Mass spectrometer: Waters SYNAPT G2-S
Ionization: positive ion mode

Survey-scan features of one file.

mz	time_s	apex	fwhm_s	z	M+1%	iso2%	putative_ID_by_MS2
245.063	70	1.6e3	12	-	-	-
367.062	70	1.3e3	25	-	-	-
241.154	73	1.6e4	33	1	15	-
185.067	73	4.7e3	16	-	-	-
365.174	73	1.8e3	12	-	-	-
185.092	73	1.5e3	25	-	-	-
136.931	73	1.4e3	53	-	-	-
121.065	73	1.3e3	16	-	-	-
136.039	78	5.5e3	20	-	-	-
260.058	78	2.9e3	15	-	-	-
300.107	78	2.5e3	15	-	-	-
156.138	78	1.7e3	20	-	-	-
169.134	78	1.5e3	15	-	-	-
136.062	78	1.3e3	15	-	-	-
174.124	81	5.6e4	20	1	7	-
153.066	81	4.3e4	16	1	7	-
326.086	81	6.3e3	16	-	-	-
330.059	81	3.6e3	16	-	-	-
137.045	81	1.8e3	16	-	-	-
137.060	81	1.8e3	16	-	-	-
261.098	81	1.5e3	20	-	-	-
173.078	85	3.0e4	12	1	5	15
144.065	85	1.2e4	15	-	-	-
276.143	85	9.1e3	15	1	19	-
182.067	85	4.3e3	12	-	-	-
110.060	85	2.6e3	16	-	-	-
218.081	85	2.1e3	12	-	-	-
166.049	85	2.0e3	20	-	-	-
189.043	85	1.4e3	15	-	-	-
343.063	89	7.6e3	16	-	-	-
239.100	89	6.0e3	16	-	-	-
145.050	89	2.5e3	16	-	-	-
147.047	89	2.3e3	13	-	-	-
187.058	89	2.1e3	16	-	-	-
142.086	89	1.8e3	20	-	-	-
112.076	89	1.5e3	20	-	-	-
218.139	93	1.3e4	16	-	-	-
260.149	93	1.0e4	16	-	-	-
203.081	93	9.1e3	16	-	-	-
407.115	93	9.1e3	16	1	12	-
157.076	93	2.0e3	25	-	-	-
139.050	93	1.8e3	21	-	-	-
271.092	93	1.7e3	16	-	-	-
183.051	98	9.5e4	12	-	-	-
155.056	98	7.0e3	12	-	-	-
267.003	98	4.0e3	12	-	-	-
125.023	98	3.6e3	16	-	-	-
126.030	98	2.3e3	12	-	-	-
227.126	98	1.8e3	66	-	-	-
281.968	98	1.5e3	12	-	-	-
167.056	101	1.1e5	17	1	8	-	C6H7N4O2+
262.165	101	5.2e4	17	-	-	-
171.088	101	4.6e3	16	-	-	-
180.102	101	4.5e3	20	-	-	-
150.091	101	4.2e3	17	-	-	-
227.103	101	4.0e3	28	-	-	-
139.003	101	3.4e3	20	-	-	-
226.119	101	2.4e3	28	-	-	-
231.084	106	1.8e4	15	-	-	-
110.035	106	7.6e3	20	-	-	-
243.134	106	6.4e3	20	-	-	-
217.105	106	6.4e3	24	-	-	-
334.185	106	5.5e3	15	-	-	-
118.086	106	4.6e3	15	-	-	-
230.049	106	2.3e3	20	-	-	-
138.091	106	2.1e3	20	-	-	-
178.123	106	2.0e3	37	-	-	-
291.094	106	1.5e3	12	-	-	-
120.081	109	8.2e4	17	-	-	-
290.160	109	5.3e4	17	-	-	-
154.050	109	2.8e4	17	-	-	-
166.086	109	1.6e4	17	1	12	-
401.141	109	1.4e4	12	-	-	-
256.118	109	1.4e4	17	-	-	-
181.092	109	9.6e3	20	-	-	-
103.054	109	9.3e3	29	-	-	-
235.080	109	8.5e3	12	-	-	-
221.092	109	7.3e3	17	-	-	-
385.116	109	6.0e3	17	-	-	-
175.087	109	5.6e3	17	-	-	-
339.094	109	4.2e3	29	-	-	-
164.107	109	4.1e3	12	-	-	-
184.097	109	4.0e3	20	-	-	-
210.113	109	3.7e3	29	-	-	-
169.097	109	2.7e3	25	-	-	-
178.086	109	2.6e3	29	-	-	-
213.074	109	2.2e3	17	-	-	-
226.069	109	1.9e3	24	-	-	-
125.071	109	1.8e3	12	-	-	-
214.105	109	1.8e3	29	-	-	-
137.071	109	1.8e3	12	-	-	-
224.091	109	1.7e3	41	-	-	-
140.070	109	1.7e3	40	-	-	-
182.117	109	1.7e3	25	-	-	-
325.053	109	1.6e3	12	-	-	-
209.092	109	1.6e3	29	-	-	-
100.076	109	1.5e3	12	-	-	-
197.067	113	2.5e5	12	-	-	-	C7H9N4O3+
302.160	113	5.2e4	15	-	-	-
174.091	113	3.6e4	15	-	-	-
207.111	113	1.8e4	20	-	-	-
248.095	113	1.7e4	17	-	-	-
223.096	113	1.1e4	15	-	-	-
173.080	113	1.1e4	15	-	-	-
240.123	113	7.8e3	12	-	-	-
126.091	113	7.3e3	25	-	-	-
171.064	113	7.1e3	15	-	-	-
129.055	113	6.9e3	15	-	-	-
152.034	113	6.1e3	17	-	-	-
269.149	113	5.2e3	15	-	-	-
237.123	113	5.1e3	20	-	-	-
192.102	113	4.8e3	15	-	-	-
255.134	113	4.5e3	17	-	-	-
194.117	113	4.5e3	20	-	-	-
255.084	113	4.4e3	24	-	-	-
213.124	113	3.9e3	20	-	-	-
153.055	113	3.9e3	24	-	-	-
165.055	113	3.7e3	15	-	-	-
107.049	113	3.7e3	20	-	-	-
238.107	113	3.2e3	20	-	-	-
337.089	113	3.1e3	37	-	-	-
254.101	113	2.9e3	15	-	-	-
135.044	113	2.9e3	29	-	-	-
178.050	113	2.9e3	15	-	-	-
222.075	113	2.8e3	15	-	-	-
116.071	113	2.8e3	49	-	-	-
369.079	113	2.7e3	20	-	-	-
196.096	113	2.2e3	25	-	-	-
218.081	113	2.1e3	29	-	-	-
122.027	113	2.0e3	36	-	-	-
156.077	113	1.8e3	29	-	-	-
168.102	113	1.7e3	25	-	-	-
234.077	113	1.6e3	29	-	-	-
286.072	113	1.4e3	20	-	-	-
222.113	113	1.4e3	29	-	-	-
252.123	113	1.4e3	20	-	-	-
257.099	113	1.4e3	24	-	-	-
440.155	113	1.3e3	32	-	-	-
206.118	113	1.3e3	17	-	-	-
181.072	118	8.2e5	17	1	1	-
188.071	118	2.8e5	13	-	-	-
146.060	118	1.1e5	17	-	-	-
247.129	118	9.5e4	17	-	-	-
201.123	118	4.2e4	25	-	-	-
205.097	118	3.7e4	20	-	-	-
121.029	118	3.3e4	20	-	-	-
144.081	118	3.3e4	20	-	-	-
118.065	118	2.8e4	17	-	-	-
132.044	118	2.3e4	20	-	-	-
399.126	118	1.2e4	17	-	-	-
302.196	118	1.1e4	17	-	-	-
314.159	118	1.1e4	29	-	-	-
143.071	118	8.2e3	32	-	-	-
307.125	118	7.8e3	25	-	-	-
286.140	118	7.3e3	17	-	-	-
229.118	118	7.2e3	17	-	-	-
197.092	118	6.4e3	20	-	-	-
132.080	118	6.4e3	20	-	-	-
195.113	118	6.1e3	42	-	-	-
172.097	118	5.9e3	20	-	-	-
344.206	118	5.3e3	17	-	-	-
134.060	118	5.0e3	17	-	-	-
196.060	118	4.9e3	12	-	-	-
309.142	118	4.8e3	17	-	-	-
139.039	118	4.6e3	29	-	-	-
115.054	118	3.9e3	13	-	-	-
241.104	118	3.9e3	41	-	-	-
163.075	118	3.8e3	32	-	-	-
267.133	118	3.7e3	20	-	-	-
269.112	118	3.5e3	29	-	-	-
211.108	118	3.2e3	25	-	-	-
160.076	118	3.0e3	33	-	-	-
176.071	118	2.9e3	20	-	-	-
198.113	118	2.8e3	20	-	-	-
150.055	118	2.6e3	29	-	-	-
215.089	118	2.6e3	25	-	-	-
111.044	118	2.5e3	17	-	-	-
224.128	118	2.4e3	17	-	-	-
154.086	118	2.3e3	20	-	-	-
266.103	118	1.9e3	25	-	-	-
209.128	118	1.8e3	22	-	-	-
299.108	118	1.8e3	20	-	-	-
227.090	118	1.7e3	29	-	-	-
282.133	118	1.6e3	22	-	-	-
264.087	118	1.5e3	25	-	-	-
243.170	118	1.5e3	24	-	-	-
145.064	118	1.4e3	37	-	-	-
155.071	118	1.4e3	41	-	-	-
211.058	121	9.8e4	17	-	-	-
151.039	121	3.9e4	13	-	-	-
385.146	121	2.3e4	17	1	18	-
162.055	121	2.0e4	12	1	11	-
253.116	121	8.0e3	24	-	-	-
212.090	121	6.7e3	22	-	-	-
209.081	121	5.4e3	32	-	-	-
245.099	121	5.2e3	13	-	-	-
163.039	121	5.1e3	17	-	-	-
190.086	121	4.5e3	17	-	-	-
281.149	121	3.4e3	24	-	-	-
252.085	121	3.4e3	24	-	-	-
